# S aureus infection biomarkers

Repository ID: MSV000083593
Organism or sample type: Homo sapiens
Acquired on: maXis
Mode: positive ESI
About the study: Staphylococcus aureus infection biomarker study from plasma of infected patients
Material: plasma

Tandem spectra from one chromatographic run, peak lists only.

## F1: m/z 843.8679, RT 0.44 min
#m/z,Rel. Int.
203.0538,38
254.8379,3
256.8235,3
430.7179,3
516.8873,4
528.8880,4
542.9062,4
602.9116,19
693.9705,5
843.8718,100

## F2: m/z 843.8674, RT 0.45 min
#m/z,Rel. Int.
135.0018,3
203.0509,16
219.0291,3
254.8369,3
256.8193,3
278.9338,3
310.8734,3
528.8641,4
542.8913,4
543.8958,2
602.8188,4
602.9065,17
603.8704,3
603.9193,6
693.9725,7
728.7873,3
843.8716,100

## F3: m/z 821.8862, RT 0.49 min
#m/z,Rel. Int.
203.0527,100
204.0584,13
210.0522,26
374.9849,30
449.0216,34
450.0203,19
466.0438,15
528.8699,15
542.8959,15
560.8986,25
591.9361,15
602.9088,24
626.7668,15
644.0118,62
652.9785,14
656.7927,13
803.8833,60
804.8745,22

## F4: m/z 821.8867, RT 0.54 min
#m/z,Rel. Int.
203.0519,100
210.0520,14
252.0496,6
321.1082,7
374.9793,19
435.0038,7
449.0334,14
451.8288,8
469.8296,6
500.8709,7
528.8840,8
560.9024,15
602.9305,9
607.9239,8
626.7835,6
644.0106,48
656.7915,8
803.8760,15

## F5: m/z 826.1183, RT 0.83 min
#m/z,Rel. Int.
159.0896,2
188.0699,40
189.0745,4
203.0524,4
205.0965,12
540.0014,3
622.0291,100
623.0327,13
644.0095,4

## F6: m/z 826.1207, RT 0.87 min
#m/z,Rel. Int.
146.0589,3
159.0938,3
188.0698,42
189.0736,5
203.0541,2
205.0939,16
206.0989,4
540.0099,5
622.0295,100
622.9844,3
623.0341,14
624.0304,2
644.0113,4

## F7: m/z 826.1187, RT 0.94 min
#m/z,Rel. Int.
146.0682,5
170.0605,4
188.0717,55
189.0755,6
203.0484,9
205.0954,17
227.0793,5
539.9921,6
621.9432,7
622.0292,100
623.0387,12
624.0325,6
644.0191,7

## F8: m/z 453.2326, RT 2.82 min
#m/z,Rel. Int.
277.9571,5
435.2160,100
436.2199,16
437.2172,5
453.2300,91

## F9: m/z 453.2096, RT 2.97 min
#m/z,Rel. Int.
84.0835,6
289.0865,5
393.2062,34
394.2124,9
451.2124,100

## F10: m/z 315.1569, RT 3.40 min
#m/z,Rel. Int.
100.9907,15
118.9994,13
145.0125,15
163.0284,67
181.0403,19
189.0399,38
196.0892,14
207.0536,75
208.0554,13
225.0632,12
233.0692,52
234.0721,11
251.0791,81
259.0836,14
277.0953,100
278.1027,14
293.1443,19
315.1581,38

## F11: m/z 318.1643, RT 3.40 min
#m/z,Rel. Int.
145.0188,26
155.0833,25
163.0237,27
181.0401,54
185.1098,21
188.0652,26
189.0469,25
207.0556,100
208.0588,23
226.0738,55
227.0584,26
227.1217,24
233.0685,60
241.0969,42
251.0763,44
252.0844,21
277.0998,31
315.6647,34

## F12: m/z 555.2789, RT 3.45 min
#m/z,Rel. Int.
159.0380,3
328.0424,5
537.2682,7
555.2819,100

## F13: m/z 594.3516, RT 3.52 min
#m/z,Rel. Int.
119.0137,5
145.0675,27
147.0469,100
148.0527,14
155.0818,7
165.0580,6
189.0903,8
191.0720,25
192.0702,6
235.0977,11
267.1251,4
280.1218,4
570.8474,4

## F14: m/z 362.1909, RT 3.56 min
#m/z,Rel. Int.
133.0855,51
161.0680,34
177.0440,36
177.1081,32
181.0370,41
189.0420,68
207.0569,50
208.0572,56
208.9637,49
233.0694,42
245.2190,31
251.0829,82
277.0998,100
278.0944,41
304.1183,31
321.1226,30
322.1300,37
359.6806,71

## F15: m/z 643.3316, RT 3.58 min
#m/z,Rel. Int.
147.0466,1
148.0430,1
149.0445,2
191.0761,1
625.3301,2
626.3239,1
643.3325,100

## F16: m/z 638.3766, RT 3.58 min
#m/z,Rel. Int.
77.0044,2
101.0416,2
103.0195,7
121.0311,4
145.0675,24
146.0695,2
147.0468,100
148.0482,8
149.0495,4
165.0567,3
189.0920,11
190.0982,2
191.0733,25
192.0752,6
233.1193,4
235.0999,7
585.3302,3
586.3207,2

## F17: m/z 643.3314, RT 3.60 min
#m/z,Rel. Int.
105.0163,3
129.1002,2
149.0461,2
502.7920,2
625.3238,2
643.3370,100

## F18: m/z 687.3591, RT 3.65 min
#m/z,Rel. Int.
147.0464,1
148.0502,1
149.0428,1
189.0929,1
256.1682,1
452.8501,1
669.3155,1
669.3658,1
687.3608,100

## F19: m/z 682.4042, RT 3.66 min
#m/z,Rel. Int.
89.0602,3
103.0227,4
121.0300,5
145.0672,30
146.0701,4
147.0468,100
148.0492,9
149.0422,3
165.0550,7
189.0949,13
190.0930,3
191.0730,38
192.0729,3
235.0985,8
279.1114,3
285.1198,4
622.0344,5
629.3488,3

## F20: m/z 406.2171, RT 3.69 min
#m/z,Rel. Int.
89.0529,33
159.0827,46
163.0239,66
177.1076,33
207.0541,100
225.0614,40
238.9861,34
239.0506,37
251.0824,51
265.0234,30
277.1004,46
303.1089,44
321.1100,34
321.1401,40
335.1840,29
403.7079,43

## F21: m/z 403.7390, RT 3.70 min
#m/z,Rel. Int.
133.0878,14
146.9961,15
163.0252,25
179.0272,13
181.0398,24
189.0410,24
205.0912,14
207.0521,31
215.0851,12
221.1359,15
225.0702,15
233.0674,50
251.0791,100
261.1275,20
277.0956,76
321.1027,15
365.1464,15
381.1992,17

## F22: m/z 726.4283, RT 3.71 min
#m/z,Rel. Int.
89.0615,3
103.0182,3
105.0296,2
121.0293,6
145.0653,20
147.0467,100
148.0501,8
149.0454,4
165.0577,4
189.0927,17
190.0937,3
191.0733,36
192.0734,3
193.0761,2
233.1152,3
235.0999,15
279.1257,2
726.4265,3

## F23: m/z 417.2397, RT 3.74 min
#m/z,Rel. Int.
89.0574,31
103.0509,20
133.0848,100
149.0185,16
177.1089,41
180.1055,17
199.0932,27
221.1405,21
287.1379,18
289.0959,15
295.0079,15
331.1753,19
359.2346,16
395.1488,18

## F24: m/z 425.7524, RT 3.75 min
#m/z,Rel. Int.
89.0607,91
133.0824,100
139.0397,23
177.1094,42
196.0776,33
207.0553,80
233.0720,54
240.1161,27
251.0793,99
262.1280,35
277.0948,48
303.1140,32
304.1402,24
321.1183,33
332.2087,26
391.1853,27
403.2034,56
403.7104,23

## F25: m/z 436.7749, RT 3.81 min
#m/z,Rel. Int.
89.0601,6
131.0710,11
133.0865,16
136.0802,9
148.9895,6
177.1148,7
227.8723,6
233.0651,6
275.1044,6
385.0443,9
435.2534,100

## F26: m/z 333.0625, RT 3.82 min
#m/z,Rel. Int.
197.0717,6
198.0787,12
199.1228,8
211.0902,8
212.0952,15
213.1018,28
225.0667,13
226.0730,34
227.0771,8
227.1201,17
229.0973,18
230.0995,6
240.0887,33
241.0969,100
242.0968,12
255.1140,35
283.1082,21
284.1114,6

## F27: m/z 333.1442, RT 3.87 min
#m/z,Rel. Int.
136.0757,24
162.0908,20
174.0909,33
190.0851,22
198.0759,20
203.1206,19
212.0946,23
213.1023,25
226.0757,32
227.1191,32
240.0890,28
241.0961,100
243.1143,47
255.1133,75
256.1185,22
257.1266,55
283.1078,27
285.1230,19

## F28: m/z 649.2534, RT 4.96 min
#m/z,Rel. Int.
136.0758,10
188.0700,8
201.0999,6
211.1376,6
233.0904,8
241.0972,10
284.1149,6
299.1376,100
300.1382,19
315.1007,11
381.3129,11
399.3350,7
427.1573,13
472.2992,11
475.3318,24
476.3337,9
538.2457,9
596.2183,7

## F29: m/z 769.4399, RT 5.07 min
#m/z,Rel. Int.
110.0694,13
112.0828,7
120.0622,8
120.0796,63
121.0812,7
129.1009,11
130.0644,10
136.0756,8
159.0903,23
160.0926,8
162.0892,7
201.0860,7
207.1113,100
208.1154,8
227.0692,7
227.1015,10
235.1134,14
310.1757,7

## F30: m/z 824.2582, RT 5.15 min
#m/z,Rel. Int.
110.0707,8
120.0789,41
121.0751,8
129.1004,26
130.0605,8
136.0773,18
159.0904,20
165.0508,7
182.0822,10
203.0627,9
207.1111,100
208.1098,9
227.0662,8
235.1057,32
285.1180,8
310.1774,12
427.2163,7
570.2784,7

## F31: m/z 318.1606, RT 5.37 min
#m/z,Rel. Int.
120.0799,12
121.0894,7
136.1120,6
159.0148,5
180.1019,100
181.1118,5
192.0321,5
200.0645,7
203.1057,5
206.0463,20
211.0505,6
224.0624,38
225.0554,6
225.1039,7
240.0559,11
241.0548,6
242.0692,51
243.0710,7

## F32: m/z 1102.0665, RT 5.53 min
#m/z,Rel. Int.
120.0794,41
129.1016,11
136.0760,32
147.0768,18
169.0964,14
219.1517,13
230.1142,15
247.1414,9
248.1245,58
262.1180,10
270.1459,15
283.1422,10
398.1978,22
416.2133,100
417.2177,15
440.2141,22
702.3454,10
815.4325,9

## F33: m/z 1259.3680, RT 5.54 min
#m/z,Rel. Int.
120.0807,13
136.0752,21
147.0763,17
169.0937,8
216.0993,7
230.1141,6
248.1241,34
270.1412,21
271.1474,6
271.1766,6
319.1695,6
382.2114,7
398.2014,9
416.2142,100
417.2186,27
440.2115,14
702.3313,6
815.4252,9

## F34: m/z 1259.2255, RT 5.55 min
#m/z,Rel. Int.
120.0788,10
129.1022,10
130.0491,12
136.0756,20
147.0759,12
169.0952,17
248.1237,29
270.1426,20
288.1544,6
311.1733,7
398.2014,11
416.2115,100
417.2206,23
440.2210,13
511.2550,7
544.2720,7
645.3259,6
702.3365,8

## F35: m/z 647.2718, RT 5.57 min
#m/z,Rel. Int.
190.0888,7
205.0968,7
255.1102,8
271.1511,4
273.1199,5
286.1323,6
287.1386,4
299.1377,100
300.1421,22
301.1218,7
327.1313,7
329.1486,9
331.1254,7
349.1393,5
413.1700,4
441.1677,10
443.1743,10
647.2669,23

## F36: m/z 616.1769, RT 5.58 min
#m/z,Rel. Int.
129.0638,4
498.1505,3
510.7115,3
539.9891,3
543.1423,5
555.1792,5
557.1628,69
558.1686,24
560.1732,3
614.1887,7
616.1730,100

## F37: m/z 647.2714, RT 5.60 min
#m/z,Rel. Int.
190.0834,5
207.1120,3
255.1124,7
271.1058,4
285.1226,3
286.1297,4
299.1387,100
300.1431,21
301.1214,6
327.1299,6
329.1479,3
331.1273,5
349.1428,3
413.1745,4
441.1660,9
442.1637,3
443.1797,9
647.2703,11

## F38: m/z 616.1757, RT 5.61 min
#m/z,Rel. Int.
141.0236,1
299.1401,1
423.8876,1
498.1509,3
499.1664,1
500.1433,1
516.2554,1
542.1335,1
543.1525,1
555.1279,1
555.1744,3
556.1680,1
557.1663,44
558.0849,1
558.1647,16
559.1676,2
614.1822,6
616.1758,100

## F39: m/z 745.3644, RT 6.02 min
#m/z,Rel. Int.
85.0815,5
171.0013,5
184.0729,43
195.0538,23
223.0670,5
343.1762,5
742.4255,5
745.3618,100

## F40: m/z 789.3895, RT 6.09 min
#m/z,Rel. Int.
136.0770,2
147.0452,5
148.0464,4
184.0733,100
185.0758,8
186.0750,3
191.0753,3
786.5906,3
789.3904,25

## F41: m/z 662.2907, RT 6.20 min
#m/z,Rel. Int.
148.0763,6
190.0862,6
229.0972,6
239.1128,6
255.1117,14
300.1459,6
301.1548,6
313.1542,100
314.1542,18
315.1603,10
341.1495,13
383.1635,6
427.1867,6
455.1743,11
456.1943,7
457.1948,13
529.2416,6
662.2941,9

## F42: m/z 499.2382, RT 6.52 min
#m/z,Rel. Int.
120.0441,4
184.0726,45
237.0953,6
238.1034,26
239.1051,5
276.1165,4
280.1498,6
306.1286,11
320.1446,29
321.1469,7
337.1466,9
338.1546,93
339.1577,18
346.1219,10
380.2006,100
381.2043,26
406.1820,53
407.1820,16

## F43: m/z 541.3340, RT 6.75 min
#m/z,Rel. Int.
86.0969,3
104.1073,45
105.1108,5
146.9820,16
184.0742,9
216.9782,4
240.0979,5
339.2185,5
339.2902,23
340.2907,3
441.2397,5
475.2154,9
476.2218,3
485.2653,100
486.2741,9
504.2857,4
504.3460,9
505.3475,3

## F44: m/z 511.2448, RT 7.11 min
#m/z,Rel. Int.
113.0600,18
237.0949,14
238.1050,24
250.1050,52
251.1078,13
276.0881,18
276.1198,25
280.1487,15
290.1330,8
292.1534,19
318.1316,40
344.1105,17
350.1580,58
351.1616,15
392.2053,100
393.2086,26
418.1845,63
419.1878,22

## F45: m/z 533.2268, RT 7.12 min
#m/z,Rel. Int.
104.1102,8
115.0743,5
184.0717,12
319.2008,4
320.1360,5
322.6855,4
332.2118,4
353.1828,5
394.2310,4
395.2238,8
421.2053,5
533.2243,100

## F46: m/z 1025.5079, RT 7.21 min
#m/z,Rel. Int.
184.0751,2
352.1707,3
394.2198,100
395.2231,23
396.2237,3
420.1993,9
421.1993,2
513.2573,51
514.2612,16
515.2639,2
535.2429,5

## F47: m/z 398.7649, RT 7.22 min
#m/z,Rel. Int.
86.0988,6
95.0867,5
125.0018,10
163.0165,39
164.0195,5
184.0729,13
216.9749,5
264.2721,7
313.2072,28
319.1944,46
320.2043,14
321.2149,6
331.2160,21
337.2063,100
338.2073,25
339.2171,18
340.2264,7
357.2334,7

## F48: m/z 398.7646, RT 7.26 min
#m/z,Rel. Int.
125.0007,12
163.0149,10
173.9686,4
184.0772,14
185.0764,5
264.2666,5
313.2042,7
319.1956,31
320.2046,6
321.2136,4
331.2189,13
331.2509,4
337.1506,5
337.2036,100
338.2118,18
339.2216,9
340.2249,4
355.2206,10

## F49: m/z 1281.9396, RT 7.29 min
#m/z,Rel. Int.
104.1067,9
124.9997,2
184.0744,100
185.0753,6
524.3745,35
525.3745,8
526.3837,2
546.3495,3
758.5758,23
759.5784,10
760.5779,7
1281.9390,8

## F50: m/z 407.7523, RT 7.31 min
#m/z,Rel. Int.
86.0954,5
108.0850,5
125.0012,16
132.9981,7
142.9811,6
143.0018,7
163.0142,20
169.0073,6
172.9912,5
177.0144,6
184.0736,100
186.9858,7
189.0078,8
211.0299,6
264.2656,8
331.2165,5
334.1695,8
335.1653,8

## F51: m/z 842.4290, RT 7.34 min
#m/z,Rel. Int.
86.0980,3
89.0598,3
133.0838,11
145.0677,3
147.0474,10
177.1116,5
184.0740,22
191.0751,8
281.0517,14
299.0622,100
300.0621,22
301.0618,15
302.0614,3
323.0932,5
325.0830,5
369.1046,4
478.3250,4
782.5638,3

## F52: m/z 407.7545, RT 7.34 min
#m/z,Rel. Int.
86.0960,13
125.0013,19
163.0169,52
169.0049,11
170.9964,11
174.9868,23
182.9985,10
184.0737,100
185.0111,10
187.0024,11
189.0052,30
191.0023,12
225.0383,13
262.2580,25
264.2688,25
331.2209,11
334.1705,16
335.1691,15

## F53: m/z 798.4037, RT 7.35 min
#m/z,Rel. Int.
147.0472,5
177.1107,2
184.0748,100
185.0765,5
281.0521,6
299.0634,40
300.0637,11
301.0604,7

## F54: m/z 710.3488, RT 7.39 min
#m/z,Rel. Int.
89.0604,8
103.0712,6
133.0859,9
147.0449,16
147.1021,7
177.1143,6
184.0704,9
189.0931,11
191.0715,10
192.0822,6
281.0531,11
283.0401,7
299.0635,100
300.0645,32
301.0590,15
313.2060,5
478.3299,6
707.5045,7

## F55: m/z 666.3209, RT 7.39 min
#m/z,Rel. Int.
104.1026,3
117.0904,4
133.0751,4
145.0713,7
147.0460,13
177.1115,6
184.0744,18
189.0970,6
235.1537,5
268.0078,4
281.0528,18
299.0632,100
300.0662,20
301.0621,19
325.0785,6
359.0316,4
504.3542,4
622.0219,5

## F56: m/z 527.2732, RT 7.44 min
#m/z,Rel. Int.
101.0612,18
125.0003,4
129.0894,12
133.0891,4
184.0739,51
185.0786,7
320.1461,50
321.1507,11
337.2083,5
346.1148,5
365.1789,4
366.1879,46
367.1881,9
408.2350,100
409.2384,26
434.2161,32
435.2195,10
527.2747,5

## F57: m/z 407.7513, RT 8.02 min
#m/z,Rel. Int.
86.0969,11
125.0008,17
151.0045,9
163.0156,31
167.0391,8
169.0200,9
181.0236,12
184.0741,100
184.9918,12
185.0097,19
185.0735,11
189.0064,22
199.0280,8
213.0430,10
262.2531,13
264.2683,23
334.1700,14
336.1815,8

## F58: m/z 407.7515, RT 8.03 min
#m/z,Rel. Int.
124.9998,35
140.9831,7
142.9888,5
163.0159,28
166.9992,6
171.0353,7
174.9906,17
184.0744,100
189.0051,19
191.0036,6
193.0208,6
199.0299,6
203.0272,7
262.2511,7
264.2700,20
334.1662,9
335.1609,6
354.1927,7

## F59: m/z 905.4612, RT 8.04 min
#m/z,Rel. Int.
133.0837,5
147.0470,26
148.0444,4
149.0431,6
177.1155,5
184.0726,45
189.0970,5
191.0761,15
193.0718,4
226.0475,6
235.0992,5
237.0970,5
263.2323,5
268.0032,4
283.0246,4
305.9796,20
325.0066,8
905.4602,100

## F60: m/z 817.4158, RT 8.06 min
#m/z,Rel. Int.
184.0736,100
185.0764,8
186.0753,3
817.4083,23

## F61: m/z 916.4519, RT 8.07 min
#m/z,Rel. Int.
104.1041,2
133.0853,7
147.0455,9
177.0427,3
177.1156,5
191.0719,6
195.0503,2
221.1368,2
285.0090,6
355.0710,100
356.0699,23
357.0677,18
358.0693,2
373.0834,9
374.0814,2

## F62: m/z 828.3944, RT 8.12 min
#m/z,Rel. Int.
133.0866,7
146.9778,3
147.0480,7
184.0731,100
185.0766,4
189.0949,4
191.0744,3
195.0488,7
285.0120,6
286.0191,3
299.0617,5
355.0712,63
356.0692,16
357.0687,9
373.0757,3
399.1087,3
648.4981,3
771.4855,3

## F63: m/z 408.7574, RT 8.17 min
#m/z,Rel. Int.
86.0962,13
124.9993,21
140.9863,10
143.0010,9
153.0259,8
161.0119,10
163.0165,29
171.0009,11
171.0325,12
174.9918,10
181.0267,11
184.0737,100
185.0102,8
187.0027,9
189.0057,24
191.0003,12
262.2494,11
264.2729,14

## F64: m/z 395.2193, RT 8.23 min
#m/z,Rel. Int.
116.9752,23
130.9995,18
143.0021,25
148.9637,25
157.0154,23
158.9969,22
170.9970,26
172.9985,22
173.0124,31
174.9906,100
177.0014,27
185.0111,33
187.0231,18
189.0066,87
191.0033,23
195.0681,20
199.0258,21
203.0232,19

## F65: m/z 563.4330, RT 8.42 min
#m/z,Rel. Int.
165.0924,3
174.9884,5
184.0837,4
205.0031,3
233.0327,5
245.0283,3
247.1698,18
265.2491,3
338.2386,4
339.2520,100
340.2507,16
341.2527,3
341.3034,7
415.2489,4
431.2497,4
433.2469,10
561.4136,13
563.4299,25

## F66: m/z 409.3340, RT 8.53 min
#m/z,Rel. Int.
143.0001,19
151.0795,12
153.0206,13
163.0181,35
174.9951,13
176.9890,12
177.0912,20
184.0730,100
185.0117,15
185.0732,13
187.0047,11
189.0070,15
191.0018,21
191.1118,17
199.0276,10
203.0242,13
264.2668,35
334.1733,11

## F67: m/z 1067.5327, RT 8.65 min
#m/z,Rel. Int.
89.0617,3
133.0878,4
145.0714,3
147.0467,19
149.0463,2
169.0564,2
177.1128,2
184.0737,11
191.0734,9
221.1381,2
235.0961,3
251.0547,2
299.0658,2
477.8707,2
496.3515,6
585.2941,2
808.5757,2
1067.5331,100

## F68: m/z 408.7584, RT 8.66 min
#m/z,Rel. Int.
86.0984,8
124.9996,9
130.9895,5
145.0160,4
153.0249,5
163.0157,16
167.0317,4
174.9918,5
181.0315,4
184.0746,100
189.0120,4
199.0299,9
240.1013,7
258.0089,4
262.2502,20
264.2674,36
265.0137,5
265.2733,5

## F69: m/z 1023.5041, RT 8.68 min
#m/z,Rel. Int.
121.0377,2
133.0835,5
147.0152,2
147.0461,11
177.1018,2
184.0744,5
189.0936,3
191.0714,6
195.0477,2
222.1289,1
235.0900,2
262.2484,5
263.2621,4
302.0594,2
501.4801,1
518.4958,4
519.4970,2
1023.5047,100

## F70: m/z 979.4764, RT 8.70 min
#m/z,Rel. Int.
145.0722,3
147.0489,11
148.0502,2
177.1141,2
184.0697,5
189.0973,4
191.0712,5
192.0764,3
195.0444,2
206.0540,2
235.1014,3
277.1543,3
299.0618,2
405.9039,2
506.3661,3
657.3569,2
976.5107,2
979.4712,100

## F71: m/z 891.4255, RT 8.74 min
#m/z,Rel. Int.
103.0228,2
133.0851,2
147.0490,9
148.0475,5
149.0479,3
167.0555,2
177.1162,2
184.0746,7
189.0922,2
191.0698,2
192.0739,2
235.1028,3
284.0020,2
341.3111,4
504.3328,2
627.5245,3
628.5491,2
891.4279,100

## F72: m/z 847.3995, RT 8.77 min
#m/z,Rel. Int.
147.0488,10
177.1142,4
184.0741,98
185.0755,3
191.0773,3
191.1017,2
192.0794,2
193.0771,2
195.0555,2
196.0522,2
299.0616,3
300.0763,2
359.0138,2
525.2567,2
847.4016,100

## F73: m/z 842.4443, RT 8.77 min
#m/z,Rel. Int.
104.1059,4
117.0913,2
132.0919,2
145.0660,10
147.0468,40
165.0596,5
167.0587,5
184.0737,100
185.0786,11
189.0941,8
191.0721,18
192.0759,3
193.0732,4
195.0479,3
235.1010,9
299.0605,6
359.0266,5
369.1290,2

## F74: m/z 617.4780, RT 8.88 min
#m/z,Rel. Int.
138.0542,11
184.0739,3
186.0753,5
252.2710,3
264.2679,15
265.2749,5
321.2464,3
335.2170,3
337.2364,14
338.2417,4
339.2507,28
340.2551,5
413.9800,3
455.9868,5
540.0094,6
558.0211,4
615.4600,9
617.4803,100
